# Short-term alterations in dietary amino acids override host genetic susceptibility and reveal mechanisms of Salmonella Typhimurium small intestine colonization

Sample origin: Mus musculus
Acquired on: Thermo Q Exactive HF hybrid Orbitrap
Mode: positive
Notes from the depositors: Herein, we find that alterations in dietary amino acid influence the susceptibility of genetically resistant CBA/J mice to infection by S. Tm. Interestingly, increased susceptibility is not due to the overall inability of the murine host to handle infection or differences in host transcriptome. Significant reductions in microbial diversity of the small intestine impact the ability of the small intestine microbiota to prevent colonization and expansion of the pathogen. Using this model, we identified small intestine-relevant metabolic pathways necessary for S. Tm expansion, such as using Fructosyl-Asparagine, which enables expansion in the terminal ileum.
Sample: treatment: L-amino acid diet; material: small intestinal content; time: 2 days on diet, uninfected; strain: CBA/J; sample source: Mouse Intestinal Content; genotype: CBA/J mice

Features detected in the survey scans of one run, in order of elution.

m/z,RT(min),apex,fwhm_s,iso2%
368.9393,10.51,6.2e5,7,-
347.1672,10.51,6.0e5,6,-
94.0453,10.51,1.7e6,1,-
82.0143,10.51,1.5e6,7,-
73.5318,10.51,1.4e6,4,-
206.9922,10.51,9.0e5,8,-
384.9521,10.52,6.4e5,8,-
539.7855,10.52,7.0e5,6,-
94.0453,10.53,1.7e6,2,-
333.1324,10.53,4.5e5,17,-
331.1349,10.54,3.3e6,19,-
153.0394,10.54,5.7e5,5,-
73.5318,10.55,1.2e6,3,-
130.0169,10.55,1.2e6,4,-
522.2029,10.55,6.9e5,11,-
446.2250,10.61,5.0e5,5,-
310.1632,10.63,8.5e5,2,-
309.1545,10.64,8.9e5,5,-
990.0013,10.65,8.1e5,5,11
74.0964,10.65,3.2e6,5,-
990.5032,10.66,8.0e5,6,-
273.1444,10.67,1.6e6,7,-
77.2898,10.67,9.2e5,4,-
291.1550,10.67,2.3e6,7,-
74.0964,10.68,3.2e6,2,-
293.1356,10.68,1.9e6,7,-
331.1473,10.68,9.0e5,6,-
685.3518,10.68,8.6e5,7,-
218.1864,10.68,6.9e5,8,-
110.0086,10.69,2.0e6,2,-
846.3082,10.69,7.7e5,6,-
762.8904,10.69,5.1e5,8,-
110.0086,10.70,1.1e6,2,-
353.2182,10.71,8.9e5,6,-
762.3889,10.71,5.8e5,8,-
309.1774,10.72,5.0e5,2,-
383.2287,10.74,1.2e6,9,-
312.1777,10.76,1.3e6,6,-
658.3123,10.76,5.2e5,6,-
434.2133,10.76,3.8e6,6,2
325.1604,10.76,1.2e6,6,-
504.1922,10.77,1.1e6,8,-
74.0964,10.78,3.4e6,9,-
329.2182,10.79,1.7e6,7,-
85.0288,10.79,5.9e5,3,-
364.1725,10.79,5.8e5,6,-
381.2243,10.80,6.9e5,7,-
76.0267,10.80,1.4e6,2,-
357.2243,10.80,1.0e6,6,-
462.2381,10.82,6.0e5,5,-
259.1583,10.82,4.4e5,6,-
328.1389,10.83,1.1e6,7,-
410.2132,10.83,5.0e5,15,-
280.1390,10.83,8.1e5,8,-
175.1190,10.83,6.3e5,12,-
76.0267,10.83,3.6e6,5,-
689.2110,10.83,2.1e6,12,-
278.1234,10.83,1.2e6,12,-
506.1798,10.83,1.2e6,6,-
312.1110,10.83,5.7e5,6,-
487.1657,10.84,3.0e6,6,-
338.1748,10.84,1.6e6,17,-
76.1382,10.84,1.0e6,6,-
282.1183,10.84,8.3e5,7,-
171.0614,10.84,6.5e5,6,-
268.1026,10.84,5.6e5,6,-
559.7886,10.84,5.1e5,6,-
76.0270,10.84,3.4e6,1,-
85.0288,10.84,1.4e6,3,-
76.0275,10.84,8.4e5,1,-
163.0601,10.84,8.2e5,6,-
667.2290,10.85,3.6e6,9,9
325.1128,10.85,2.2e6,6,-
97.0286,10.85,1.3e6,3,-
649.2182,10.85,6.9e5,6,-
693.8307,10.85,6.6e5,5,-
145.0496,10.85,6.5e5,6,-
156.0769,10.85,5.4e5,16,-
1008.3608,10.85,4.4e5,7,20
310.1131,10.85,4.4e5,6,-
488.1690,10.86,6.3e5,6,-
127.0389,10.86,5.2e5,5,-
146.1652,10.86,3.5e6,2,-
522.2029,10.86,2.1e6,6,6
97.0286,10.86,1.0e6,3,-
480.1824,10.87,2.9e6,7,-
439.2116,10.87,7.5e5,15,-
294.1546,10.87,4.4e5,8,-
74.0964,10.87,2.9e6,3,-
846.3081,10.87,8.1e5,7,11
479.2718,10.87,8.0e5,4,-
797.9071,10.87,4.6e5,6,-
481.1860,10.89,6.0e5,7,-
438.2083,10.90,3.9e6,15,-
336.1876,10.90,8.0e5,16,-
355.2087,10.90,1.3e6,6,-
74.0964,10.91,3.1e6,4,-
366.1871,10.91,1.4e6,12,-
129.1386,10.91,7.9e5,3,-
204.1708,10.92,7.2e5,2,-
486.2853,10.93,5.5e5,4,-
500.2282,10.93,1.7e6,13,-
129.1386,10.93,8.6e5,3,-
372.2605,10.93,6.7e5,7,-
391.7295,10.94,8.8e5,7,-
437.2243,10.94,8.7e5,9,-
204.1708,10.95,9.1e5,2,-
312.1778,10.96,7.5e5,7,-
129.1386,10.97,8.2e5,3,-
74.0964,10.98,3.1e6,3,-
147.1691,10.98,5.5e5,2,-
118.0862,10.99,9.1e5,18,-
129.1386,11.03,7.0e5,3,-
74.0965,11.03,3.1e6,2,-
396.1977,11.03,5.5e5,10,-
162.0762,11.04,5.6e5,12,-
567.7799,11.05,1.3e6,6,-
125.9863,11.06,7.2e5,13,-
129.1386,11.07,5.8e5,2,-
413.2132,11.08,6.3e5,9,-
385.2193,11.08,1.5e6,5,-
125.9863,11.08,7.4e5,1,-
470.2347,11.09,5.2e5,9,9
308.1816,11.10,5.1e5,9,-
118.0862,11.11,8.5e5,2,-
412.2303,11.11,1.5e6,5,-
493.2004,11.11,9.2e5,9,-
452.2239,11.11,5.7e5,7,-
303.2139,11.12,1.2e6,4,-
423.2085,11.12,5.1e5,7,-
74.0964,11.13,2.8e6,2,-
125.9863,11.13,9.5e5,3,-
129.1386,11.13,4.5e5,1,-
310.1922,11.14,6.5e5,5,-
275.2079,11.15,2.7e6,3,-
84.9602,11.15,1.4e6,1,-
125.9863,11.15,3.8e6,1,-
90.5262,11.17,7.1e5,1,-
129.1386,11.18,5.4e5,8,-
185.0235,11.18,1.3e6,2,-
81.5211,11.19,6.7e5,2,-
129.9810,11.20,1.6e6,2,-
162.0762,11.20,5.5e5,14,-
168.0162,11.21,1.0e6,8,-
97.9915,11.21,7.6e5,8,-
185.0235,11.22,2.0e6,3,-
129.9812,11.22,1.7e6,6,-
344.8754,11.22,2.2e6,5,-
232.9282,11.22,1.3e6,6,-
70.0126,11.22,5.4e5,6,-
273.9546,11.22,1.4e6,6,-
296.9707,11.22,1.3e6,6,-
474.8334,11.22,1.2e6,6,-
509.1655,11.22,8.1e5,10,4
88.9530,11.22,6.0e5,7,-
596.1709,11.22,6.0e5,5,-
171.0058,11.22,4.7e5,8,-
362.8859,11.22,4.7e5,6,-
604.7912,11.22,4.5e5,6,-
385.9019,11.23,2.0e6,6,3
81.5211,11.23,9.9e5,2,-
171.0078,11.23,9.8e5,8,-
129.9792,11.23,9.3e5,5,-
90.5262,11.23,1.4e6,5,-
81.5211,11.24,7.7e5,2,-
74.0964,11.25,3.0e6,7,-
81.5211,11.26,7.1e5,2,-
146.1652,11.26,3.2e6,2,-
74.0964,11.26,3.0e6,2,-
81.5211,11.28,5.3e5,3,-
74.0964,11.29,2.8e6,3,-
243.6555,11.30,7.1e5,6,-
118.0862,11.32,8.3e5,11,-
74.0964,11.35,2.8e6,3,-
74.0964,11.39,2.8e6,3,-
84.9602,11.39,2.7e6,3,-
143.9970,11.40,7.4e5,7,-
84.9602,11.44,1.7e6,4,-
125.9862,11.44,3.8e6,1,-
846.3085,11.47,1.5e6,7,10
74.0964,11.47,2.5e6,2,-
125.9863,11.49,3.0e6,2,-
118.0862,11.49,8.5e5,9,-
74.0964,11.49,2.8e6,2,-
167.0129,11.49,1.3e6,2,-
84.9602,11.51,1.1e6,2,-
74.0964,11.51,2.8e6,1,-
74.0964,11.52,2.6e6,1,-
146.1653,11.52,9.6e5,6,-
84.9602,11.54,9.8e5,12,-
74.0964,11.54,2.7e6,2,-
74.0964,11.56,2.8e6,2,-
308.1816,11.56,4.4e5,22,-
443.7282,11.57,5.7e5,5,-
577.6168,11.58,6.9e5,7,-
118.0862,11.59,8.2e5,2,-
74.0964,11.60,2.7e6,3,-
125.9863,11.61,1.6e6,2,-
125.9863,11.63,1.6e6,2,-
118.0862,11.64,8.3e5,2,-
167.0129,11.64,7.0e5,3,-
74.0964,11.66,2.7e6,1,-
167.0129,11.68,6.2e5,5,-
688.2269,11.68,1.2e6,4,6
118.0862,11.68,8.7e5,2,-
666.2450,11.69,3.7e6,4,7
74.0964,11.71,2.7e6,4,-
118.0862,11.71,8.6e5,3,-
494.8116,11.71,5.3e5,1,-
162.0762,11.72,5.4e5,6,-
846.3083,11.72,3.8e6,6,10
337.1717,11.73,2.7e6,38,-
309.1656,11.73,1.8e6,36,-
308.2180,11.73,1.8e6,16,-
74.0964,11.73,2.7e6,2,-
74.0964,11.75,2.6e6,1,-
851.2636,11.75,8.1e5,7,-
74.0964,11.76,2.5e6,2,-
118.0862,11.77,8.4e5,2,-
74.0964,11.78,2.7e6,2,-
494.8117,11.78,5.5e5,1,-
167.0129,11.78,4.8e5,2,-
74.0964,11.80,2.5e6,2,-
74.0965,11.83,2.6e6,1,-
162.0762,11.83,5.1e5,6,-
74.0964,11.84,2.6e6,3,-
515.7551,11.86,5.7e5,5,-
494.8118,11.87,4.4e5,1,-
74.0964,11.88,2.6e6,1,-
118.0862,11.88,8.6e5,4,-
146.1653,11.88,5.4e5,3,-
74.0964,11.89,2.5e6,2,-
125.9863,11.89,8.9e5,2,-
162.0762,11.91,5.0e5,7,-
74.0964,11.92,2.5e6,2,-
74.0964,11.93,2.4e6,1,-
74.0964,11.95,2.5e6,3,-
125.9863,11.95,7.9e5,2,-
118.0862,11.97,8.3e5,2,-
118.0862,11.99,8.4e5,1,-
162.0762,11.99,5.0e5,1,-
74.0964,11.99,2.5e6,2,-
125.9863,12.00,7.4e5,4,-
118.0862,12.01,8.5e5,2,-
1008.3613,12.01,5.5e5,7,15
74.0964,12.03,2.5e6,1,-
118.0862,12.04,8.3e5,2,-
162.0762,12.06,4.9e5,2,-
74.0964,12.07,2.3e6,1,-
74.0964,12.08,2.5e6,2,-
162.0762,12.08,5.0e5,2,-
74.0964,12.10,2.4e6,1,-
74.0964,12.13,2.5e6,1,-
125.9863,12.13,6.8e5,6,-
633.2713,12.15,1.4e6,7,6
74.0964,12.16,2.6e6,2,-
74.0964,12.17,2.6e6,2,-
118.0862,12.17,8.9e5,4,-
162.0762,12.18,5.2e5,4,-
74.0964,12.21,2.5e6,3,-
118.0862,12.21,8.4e5,1,-
162.0762,12.24,5.0e5,2,-
125.9863,12.24,5.8e5,2,-
118.0862,12.25,8.6e5,3,-
74.0964,12.25,2.5e6,1,-
125.9863,12.28,5.8e5,2,-
74.0964,12.29,2.4e6,2,-
118.0862,12.30,8.4e5,3,-
162.0762,12.30,5.0e5,1,-
74.0964,12.32,2.4e6,4,-
74.0964,12.34,2.3e6,1,-
118.0862,12.35,8.5e5,1,-
74.0964,12.36,2.5e6,3,-
118.0862,12.36,8.8e5,1,-
118.0862,12.38,9.1e5,2,-
162.0762,12.38,5.1e5,6,-
471.2185,12.39,6.0e5,7,-
918.3291,12.40,9.0e5,5,-
74.0964,12.41,2.6e6,3,-
118.0862,12.42,9.2e5,4,-
162.0761,12.42,5.4e5,3,-
125.9863,12.43,5.4e5,5,-
74.0964,12.43,2.5e6,3,-
494.8117,12.47,4.8e5,1,-
74.0964,12.48,2.5e6,2,-
118.0862,12.48,8.9e5,2,-
125.9863,12.49,5.1e5,3,-
162.0762,12.49,5.2e5,3,-
74.0964,12.50,2.4e6,1,-
118.0862,12.51,8.5e5,3,-
162.0762,12.52,5.3e5,3,-
118.0862,12.55,8.7e5,2,-
74.0964,12.60,2.5e6,2,-
162.0761,12.60,5.6e5,2,-
74.0964,12.62,2.5e6,1,-
162.0761,12.62,5.9e5,1,-
494.8114,12.62,4.4e5,1,-
999.3557,12.63,3.6e6,5,-
318.1295,12.63,2.5e6,14,-
162.0761,12.64,5.5e5,2,-
74.0964,12.66,2.5e6,4,-
118.0862,12.66,9.5e5,7,-
162.0761,12.68,5.7e5,2,-
74.0964,12.71,2.5e6,4,-
118.0862,12.74,8.9e5,3,-
162.0761,12.74,5.6e5,3,-
118.0863,12.77,9.3e5,2,-
74.0964,12.80,2.5e6,4,-
74.0964,12.82,2.4e6,2,-
162.0761,12.83,5.8e5,7,-
118.0861,12.85,9.5e5,7,-
74.0964,12.86,2.3e6,1,-
74.0964,12.87,2.5e6,4,-
118.0861,12.89,9.1e5,2,-
162.0761,12.93,5.6e5,2,-
118.0862,12.93,9.1e5,2,-
74.0964,12.95,2.4e6,3,-
118.0862,12.96,9.4e5,4,-
162.0761,12.96,5.7e5,2,-
74.0964,12.98,2.4e6,3,-
162.0761,12.99,5.7e5,2,-
278.1234,13.00,6.5e5,100,-
74.0964,13.03,2.5e6,2,-
118.0862,13.03,9.8e5,4,-
162.0761,13.04,5.8e5,4,-
74.0964,13.05,2.4e6,1,-
118.0862,13.07,9.2e5,3,-
118.0862,13.11,9.0e5,1,-
74.0964,13.11,2.4e6,1,-
118.0862,13.12,9.6e5,1,-
162.0762,13.14,5.8e5,2,-
74.0964,13.15,2.3e6,2,-
162.0761,13.16,5.6e5,1,-
74.0964,13.17,2.4e6,3,-
118.0862,13.17,9.3e5,1,-
162.0761,13.18,5.9e5,2,-
74.0964,13.19,2.4e6,2,-
118.0862,13.19,9.7e5,2,-
74.0964,13.22,2.4e6,1,-
74.0964,13.25,2.4e6,1,-
74.0964,13.25,2.4e6,3,-
162.0761,13.26,5.7e5,1,-
162.0761,13.28,5.9e5,3,-
118.0862,13.29,9.5e5,2,-
74.0964,13.30,2.4e6,1,-
118.0861,13.30,9.7e5,2,-
74.0964,13.33,2.4e6,6,-
118.0861,13.36,9.5e5,2,-
118.0862,13.38,9.6e5,4,-
162.0761,13.39,5.7e5,2,-
162.0761,13.41,5.8e5,2,-
74.0964,13.42,2.4e6,4,-
162.0761,13.44,5.8e5,1,-
328.1389,13.47,6.3e5,80,-
74.0964,13.47,2.3e6,1,-
162.0761,13.47,5.7e5,2,-
162.0761,13.49,5.9e5,2,-
118.0861,13.51,9.9e5,4,-
118.0862,13.53,8.7e5,2,-
162.0761,13.54,6.0e5,2,-
74.0964,13.54,2.3e6,2,-
118.0861,13.57,9.9e5,5,-
162.0761,13.60,5.8e5,3,-
74.0964,13.60,2.3e6,3,-
74.0964,13.63,2.3e6,3,-
74.0964,13.65,2.3e6,2,-
74.0964,13.66,2.3e6,2,-
118.0861,13.66,9.9e5,4,-
74.0964,13.69,2.4e6,3,-
118.0862,13.69,9.6e5,3,-
162.0761,13.69,6.1e5,4,-
162.0761,13.75,5.7e5,2,-
118.0861,13.81,9.8e5,4,-
162.0761,13.83,5.7e5,4,-
118.0861,13.86,9.8e5,4,-
162.0761,13.89,5.7e5,2,-
74.0964,13.94,2.3e6,2,-
118.0861,13.94,9.5e5,1,-
162.0761,13.94,5.9e5,4,-
74.0964,13.96,2.2e6,1,-
118.0861,13.97,9.7e5,1,-
74.0964,13.98,2.3e6,2,-
74.0964,14.01,2.2e6,3,-
118.0861,14.01,9.9e5,5,-
74.0964,14.03,2.1e6,1,-
162.0761,14.03,5.7e5,2,-
74.0964,14.05,2.3e6,2,-
74.0964,14.07,2.3e6,2,-
162.0761,14.10,5.8e5,2,-
118.0862,14.11,9.8e5,5,-
74.0964,14.11,2.3e6,2,-
118.0862,14.14,9.4e5,2,-
74.0964,14.16,2.2e6,1,-
74.0964,14.17,2.3e6,2,-
162.0761,14.21,5.9e5,7,-
74.0964,14.21,2.3e6,1,-
118.0862,14.21,1.0e6,4,-
74.0964,14.22,2.3e6,3,-
74.0964,14.25,2.2e6,1,-
162.0761,14.27,5.8e5,2,-
